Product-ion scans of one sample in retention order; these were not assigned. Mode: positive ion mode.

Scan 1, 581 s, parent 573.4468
strong (>30%): 573.445
medium (5-30%): 297.245 105.078 317.265 285.248 559.787 144.137 220.947
weak (<5%): 470.332 471.178 299.894 505.032 401.736 402.223 494.575 243.935 325.162 467.229 261.228 571.419 299.201 421.411 527.977 555.806 565.735 283.232 425.186 507.132

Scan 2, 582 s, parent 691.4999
strong (>30%): 691.500 480.308
medium (5-30%): 481.311
weak (<5%): 482.315 689.398 480.370 212.199 675.383 689.261 679.556 305.201 689.480 268.134 286.147 378.234 462.295 541.235 470.272 688.564 689.540 440.323 217.162 245.155 434.230 267.161 405.266 688.373 620.402

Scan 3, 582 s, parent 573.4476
strong (>30%): 573.448
medium (5-30%): 570.347
weak (<5%): 145.104 109.098 257.268 538.497 291.233 483.357 496.835 571.338 191.149 344.224 303.225 294.288 326.218 541.337 558.517 126.064 281.273 530.055 271.194 503.351 158.966 168.064 303.291 465.124 553.421 557.125

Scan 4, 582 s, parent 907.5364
strong (>30%): 907.535
medium (5-30%): 631.330 745.497 226.953 632.323 415.341 626.275 365.097 903.510 904.613 905.586 503.476 702.859
weak (<5%): 746.502 465.270 628.318 362.959 278.051 365.124 715.385 891.536 634.886 101.978 211.159 747.372 239.137 823.471 835.313

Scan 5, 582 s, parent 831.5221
strong (>30%): 831.522
medium (5-30%): 703.402 785.487 745.451 813.515 786.487 746.442 829.510 742.492 497.319 522.308 593.327 705.413 521.303 664.390 519.278 764.501 765.506 288.923 523.602 403.253 271.047 663.360 536.278 707.430 113.875 331.172 706.433

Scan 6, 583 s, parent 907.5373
strong (>30%): 907.540
medium (5-30%): 631.331 905.615 226.950 903.633 679.327
weak (<5%): 405.128 445.298 680.334 575.363 641.119 777.970 550.268 720.382 317.158 770.848 896.542 211.204 702.872 837.218 742.509 839.609 290.215 361.259 620.336 658.971 867.448 634.880

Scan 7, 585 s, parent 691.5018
strong (>30%): 691.503 480.308
medium (5-30%): 481.311
weak (<5%): 482.313 234.183

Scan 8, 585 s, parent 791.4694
strong (>30%): 791.468 489.245
medium (5-30%): 789.508 543.298 226.947 339.284 789.651 787.497 555.312 788.498 195.115 595.293 305.209 463.301 490.245 301.083 407.754 314.280 123.093 625.438 277.215 775.560 117.074 243.087 313.271 337.280 787.752 364.937

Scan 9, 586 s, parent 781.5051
strong (>30%): 781.506
medium (5-30%): 779.488 693.418 469.277 694.421 541.293 763.491 373.106 301.088 764.504 349.235 555.315 695.424 583.333 385.182 779.575 185.041
weak (<5%): 302.102 313.270 371.173 443.191 778.536 612.380 425.218 666.434 652.406 612.345 447.294

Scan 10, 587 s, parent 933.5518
strong (>30%): 933.550 655.326
medium (5-30%): 681.351 765.505 931.599 656.334 445.200 867.552 931.486 931.534 766.535 767.518 170.153 873.133 892.423 931.379 653.324 912.681 155.086 201.163 209.067 654.319 232.921 803.513 913.637 929.597 607.495 929.450

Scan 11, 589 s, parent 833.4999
strong (>30%): 765.510 766.513 831.522
medium (5-30%): 787.492 313.273 767.526 469.276 705.417 497.310 611.456 537.303 763.503 830.654 472.363 226.950 587.455 762.481 789.531 317.260 789.405 830.511 110.103 420.239 314.275 321.180 607.336 212.201 413.263

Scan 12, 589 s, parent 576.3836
strong (>30%): 576.384 573.450
medium (5-30%): 574.455 315.191 226.950 285.246 251.200 574.529 524.767 226.883 376.205 306.893 352.274 356.140 419.672 440.243 262.159 286.238 401.389 530.381 349.225 381.201 442.859 478.242 347.219 320.178 313.273 447.304

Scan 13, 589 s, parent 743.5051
strong (>30%): 743.508
medium (5-30%): 741.493 239.131 305.138 725.480 626.523 315.222 509.550 391.200 109.107 534.477 180.068 336.836 458.264 285.222 196.125 214.108 235.174 275.168 503.351 201.034 293.101 508.574 477.316 483.348 561.446 155.110 464.266

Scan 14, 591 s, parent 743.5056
strong (>30%): 743.505
medium (5-30%): 741.487 605.362
weak (<5%): 740.477 739.601 321.160 609.420 739.487 229.143 632.372 285.237 561.471 174.122 247.138 377.225 727.504 551.287 303.115 451.270 517.330 530.243 313.276 216.180 262.949 740.532 173.133 324.968 607.284

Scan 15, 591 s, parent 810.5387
strong (>30%): 807.520 808.521 806.508 810.542
medium (5-30%): 498.307 313.278 497.303 301.090 550.265 495.264 499.322 679.432 710.448 101.033 459.245 519.281 743.511 760.457 807.223 219.090 551.275 570.325 678.420 312.261 184.896 353.175 466.533 336.918

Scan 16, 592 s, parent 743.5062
strong (>30%): 743.506
weak (<5%): 741.492 605.361 313.269 285.247 606.380 346.215 632.392 580.455 175.108 545.380 739.492 528.357 585.450 723.495 733.729 135.121 725.487 91.056 517.343 216.128 740.485 468.896 677.881 131.085 312.264 439.354 329.207

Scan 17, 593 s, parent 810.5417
strong (>30%): 810.541 807.518 808.527 806.504 497.307
medium (5-30%): 761.465 498.308 678.419 553.291 569.340 504.231 743.501 788.501 760.473 762.482 335.257 313.277 499.309 165.005 443.104 239.237 494.288 679.435 721.413 570.332 383.182 335.218 388.212

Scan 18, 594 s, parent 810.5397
strong (>30%): 810.539 807.510
medium (5-30%): 806.505 497.307 808.518 498.311 760.469 313.276 499.314 553.296 335.220 554.292
weak (<5%): 761.484 314.278 709.443 243.083 336.224 475.318 678.437 570.330 808.459 743.508 259.210 638.394 789.505 707.448 189.126 793.848

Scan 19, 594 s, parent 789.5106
strong (>30%): 789.512
medium (5-30%): 787.530 515.265 787.490 497.302 313.274 516.260 460.913 493.274 202.167 517.279 235.144 308.226 611.465 509.433 97.064 133.102 667.412 367.245 544.323 782.416 226.947 383.174 181.127 186.113 241.099 785.537 186.138

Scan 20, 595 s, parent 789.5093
strong (>30%): 789.507
medium (5-30%): 497.303 533.278 786.528 226.951 158.964 787.505 315.190 534.271 239.234 475.326 765.192 331.241 364.207 786.485 130.060 201.095 277.220 786.050 189.126 385.214 273.174 155.073 219.175 576.352 785.557
weak (<5%): 131.082 425.239

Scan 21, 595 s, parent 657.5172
strong (>30%): 657.516 446.322
medium (5-30%): 447.329 448.288 234.181 387.295 655.488 345.175 300.863 620.916 97.040 205.043
weak (<5%): 523.381 169.196 210.188 318.240 637.420 637.465 198.190 317.172 448.323 162.994 241.204 654.548 236.158 145.078 226.957 273.184

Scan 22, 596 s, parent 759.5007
strong (>30%): 759.501
medium (5-30%): 544.339 545.343 756.534 755.528 757.513 757.546 535.287 549.293 184.077 469.276 285.249
weak (<5%): 687.068 757.707 332.205 409.238 605.357 157.097 301.171 286.309 306.095 505.373 641.441 331.125 374.258 692.501 136.120 203.985

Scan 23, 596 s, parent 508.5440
strong (>30%): 508.547
medium (5-30%): 284.294 279.190 434.271 249.147 336.368 285.290 292.032 256.266 312.335 239.260 326.333 483.843 253.153 505.519 142.938 286.117 313.264 257.264 169.066 286.292 325.316 386.379 421.267 488.508 151.108 271.046 306.885

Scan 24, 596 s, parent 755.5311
strong (>30%): 755.528 544.339
medium (5-30%): 545.340 738.528 282.125 546.337 335.281 534.348 223.094 544.202 330.249 560.506 590.490 715.464 211.118 336.262 365.253 578.505 127.020 226.891 333.233 239.128 335.146 388.138 618.473 369.185 439.312 186.078

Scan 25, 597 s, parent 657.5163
strong (>30%): 657.517 446.324
medium (5-30%): 447.327 448.321
weak (<5%): 446.399 449.303 655.471 592.484 591.826 488.785 537.338 654.465 234.186 654.309 157.100 626.548 193.129 642.617 348.180 234.147 428.310 591.488 381.122 395.267 447.047 447.392 518.358 600.451

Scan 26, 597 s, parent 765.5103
strong (>30%): 763.495 765.504
medium (5-30%): 469.279 313.273 535.281 585.444 507.407 505.388 470.281 277.213 347.222 603.454 537.294 317.205 762.511 761.511
weak (<5%): 536.284 586.447 285.243 604.449 314.284 471.285 351.243 763.231 311.258 173.046 467.369 751.551

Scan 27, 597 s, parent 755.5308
strong (>30%): 544.338 755.531 545.335
medium (5-30%): 444.288 546.338 686.526 752.579 234.153 561.457 295.224 579.459 249.147 255.209 589.475 469.280 558.352 551.268 173.125 545.094 557.355 710.374 582.811 232.171 147.004 265.148 313.155 441.300 179.142

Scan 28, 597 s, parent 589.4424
strong (>30%): 587.421 589.447 587.476 313.271
medium (5-30%): 311.263 331.183 376.236 321.879 188.117 281.256 331.230 569.401 427.401 259.202 332.238 490.785 285.222 533.484 280.266 314.279 137.055 572.456 456.825 553.401 212.197 411.375 146.067 272.260

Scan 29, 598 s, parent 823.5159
strong (>30%): 823.516
medium (5-30%): 567.281 497.309 568.303 696.438 763.485 780.462 821.526 695.429 779.463 249.166 249.003 332.234 138.097 581.399 707.454 361.202 537.288 512.240 610.417 820.531 334.262 498.312 820.384 169.118 243.133 821.774 320.200

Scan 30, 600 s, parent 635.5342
strong (>30%): 635.534 230.175 424.344 212.164
medium (5-30%): 406.330 632.489 425.343 362.926 212.199 407.331 226.957 430.912 98.061 158.964 231.179 492.219 397.772 142.121 218.940 361.263 632.933 471.766 438.328 423.374 214.209 633.168 90.976 156.136

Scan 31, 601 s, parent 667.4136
strong (>30%): 599.426 665.488 567.292 593.273 594.281 465.227 212.201 422.242 503.238 576.275 621.465 549.289
medium (5-30%): 522.300 600.430 423.251 566.283 621.407 507.400 664.469 550.293 466.230 504.236 458.331 551.273 425.235 665.430 293.152 264.154

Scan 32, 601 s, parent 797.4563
strong (>30%): 797.458 761.480 762.483
medium (5-30%): 533.271 763.485 469.276
weak (<5%): 477.251 764.499 470.279 534.275 795.533 793.533 743.451 794.524 467.263

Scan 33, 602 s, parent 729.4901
strong (>30%): 729.490
medium (5-30%): 727.470 518.322 727.581 529.364 212.207 592.504 206.145 338.258 313.271 354.272 424.825 716.434 222.150 505.296 389.716 182.165 605.369 629.751 711.536
weak (<5%): 158.964 286.235 298.313 515.480 508.580 726.635 495.572 542.620

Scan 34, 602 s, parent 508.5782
strong (>30%): 508.579
medium (5-30%): 256.259 506.578 506.417 257.258 482.006 306.882 365.352 466.228 505.354 472.147 318.791 271.312 284.295 157.095 262.914 457.255 442.861 270.314 494.438 492.558

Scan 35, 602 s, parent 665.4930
strong (>30%): 599.424 665.494 566.292 549.282 593.273 575.265 503.242 551.263 567.294 421.240 465.226 621.418 600.440 662.501 448.252 522.297 550.294 451.221
medium (5-30%): 649.360 150.095 407.232 576.267 422.245 501.219 622.301 662.536 538.250 477.255

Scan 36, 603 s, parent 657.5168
strong (>30%): 657.517 446.324
medium (5-30%): 447.326 448.333
weak (<5%): 234.183 655.517 428.309

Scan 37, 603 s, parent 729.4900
strong (>30%): 729.491
weak (<5%): 727.472 727.516 518.321 535.266 364.303 519.335 605.372 726.297 636.411 297.146 605.442 229.197 436.219 533.347 383.322 530.349 246.144 600.501 710.327 587.428 601.511 279.141 313.273 321.173 338.263 681.586 243.115

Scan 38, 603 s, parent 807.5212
strong (>30%): 807.524
medium (5-30%): 805.507 497.312 679.406 508.534 569.328 551.281 498.309 469.273 495.571 549.264 741.483 494.563 495.290 313.268 393.173 805.578 583.338 639.369 759.448
weak (<5%): 773.474 804.628 283.156 415.148 485.232 721.440 512.574 509.544

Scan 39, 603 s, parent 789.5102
strong (>30%): 789.512 787.496
medium (5-30%): 497.307 285.242 313.176 498.314 313.271 533.270 559.449 531.258 495.283 565.457 563.313 329.252 787.434 542.463 786.543 302.093 743.411 785.555 569.322 599.426 786.614 161.134 267.161 517.269 333.244 226.950

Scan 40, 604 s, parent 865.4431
strong (>30%): 761.477 797.455 798.458 762.485
medium (5-30%): 799.462 763.487 533.276 786.531 803.510 863.561 707.502 821.428 785.527 152.113 158.964 163.116 800.466 645.547 801.545 216.930 147.113 240.139 758.488 849.582 284.906 211.208 257.185 406.341

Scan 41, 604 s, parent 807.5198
strong (>30%): 807.522 805.506
medium (5-30%): 640.372 497.305 639.375 679.405 569.319 680.402 494.558 638.419 719.427 761.472 762.478
weak (<5%): 185.041 465.313 158.960 471.218 554.305 127.042 509.545 165.092 678.425 472.220 495.566 355.321 778.519 317.084 509.595

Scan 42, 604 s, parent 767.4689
strong (>30%): 767.469
medium (5-30%): 765.507 764.498 489.245 763.496 585.454 469.278 226.949 286.246
weak (<5%): 490.245 586.453 519.292 185.043 313.276 135.079 362.930 285.239 566.880 439.339 748.548 498.905 520.290 587.447 634.873 604.492 130.166 335.264 536.282

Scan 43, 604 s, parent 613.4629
strong (>30%): 613.466
medium (5-30%): 611.424 595.418 275.204 285.243 544.360 610.466 146.106 145.105 359.166 358.250 241.903 355.185 334.234 576.868 314.276 111.076 466.546 376.267 604.839 376.217 479.235 520.803 611.339 268.265 286.252 610.532 257.188

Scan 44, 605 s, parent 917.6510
strong (>30%): 917.643 789.998
medium (5-30%): 677.973 914.629 583.238 495.574 566.943 849.535 915.634 394.259 727.483 446.984 265.135 444.329 523.323 131.080 268.040 541.054 915.560 232.184 636.371 767.492 172.111 212.184 457.234 697.589 791.364 827.474

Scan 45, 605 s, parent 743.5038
strong (>30%): 743.502 741.489 285.239
medium (5-30%): 561.448 351.250 305.210 579.461 580.451 479.331 351.176 177.097 147.123 559.431 171.099 99.084 335.260 301.181 336.277 478.255 562.449 717.953 316.244 199.095 325.214 149.131 179.145 258.192 532.332

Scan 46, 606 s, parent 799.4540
strong (>30%): 761.476 797.454 762.484 799.458 795.487
medium (5-30%): 796.493 639.370 763.483 313.272 533.269 519.274 534.276 275.208 497.318 652.402 213.171 580.824 498.305 477.346 203.031 130.161 373.173 459.274 587.457 761.954 764.481 797.588 401.241

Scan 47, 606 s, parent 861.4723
strong (>30%): 793.484 794.487 517.276
medium (5-30%): 795.497 557.254 791.516 299.068 816.473 857.626 793.696 761.470 797.460 792.528 796.496 799.442 787.519 798.442 560.343 518.283 153.089 858.554 859.581 785.498 649.517 815.460 259.215 334.211 104.995

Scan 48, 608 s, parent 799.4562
strong (>30%): 797.453 761.479 762.479 799.453 795.491
medium (5-30%): 763.489 796.495 533.264 519.284 469.273 313.273 517.277 599.438 520.284 518.280 762.996 639.377 518.331 613.485 306.234 534.450 453.339 426.381 334.251 719.426 185.132 508.275 654.401

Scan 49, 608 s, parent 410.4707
strong (>30%): 410.470
medium (5-30%): 405.238 204.093 276.934 93.070 365.169 405.334 180.977 352.181 371.372 343.178 371.146 189.970 396.662 255.054 393.311 408.249 195.032 272.941 200.997 329.707 150.134 159.084 351.117 105.066 257.031 214.253 349.154

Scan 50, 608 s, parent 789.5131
strong (>30%): 517.276 789.510
medium (5-30%): 518.282 333.243 535.289 259.213 563.315 609.445 185.042 495.285 517.347 334.248 497.307 332.906 243.085 299.222 159.115 583.878 179.148 363.285 522.599
weak (<5%): 161.145 477.277 786.551 203.052 290.137 313.274 127.038

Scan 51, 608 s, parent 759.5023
strong (>30%): 759.499 469.275
medium (5-30%): 317.209 594.444 755.553 545.373 231.223 292.155 265.045 522.597 235.122 334.291 233.149 552.367 335.252 387.284 399.266 221.074 491.385 757.504 711.425 742.478 757.625 151.109 422.200 553.350 592.427 619.806

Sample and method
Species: Cyanobacteria
Instrument: maXis
Preparation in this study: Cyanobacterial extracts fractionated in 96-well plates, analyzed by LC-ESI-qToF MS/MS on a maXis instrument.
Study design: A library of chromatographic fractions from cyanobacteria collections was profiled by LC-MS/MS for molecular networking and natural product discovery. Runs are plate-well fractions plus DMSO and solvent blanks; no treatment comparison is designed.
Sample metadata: method: LC-ESI-qToF MS/MS, maXis
Dataset: Cyanobacteria
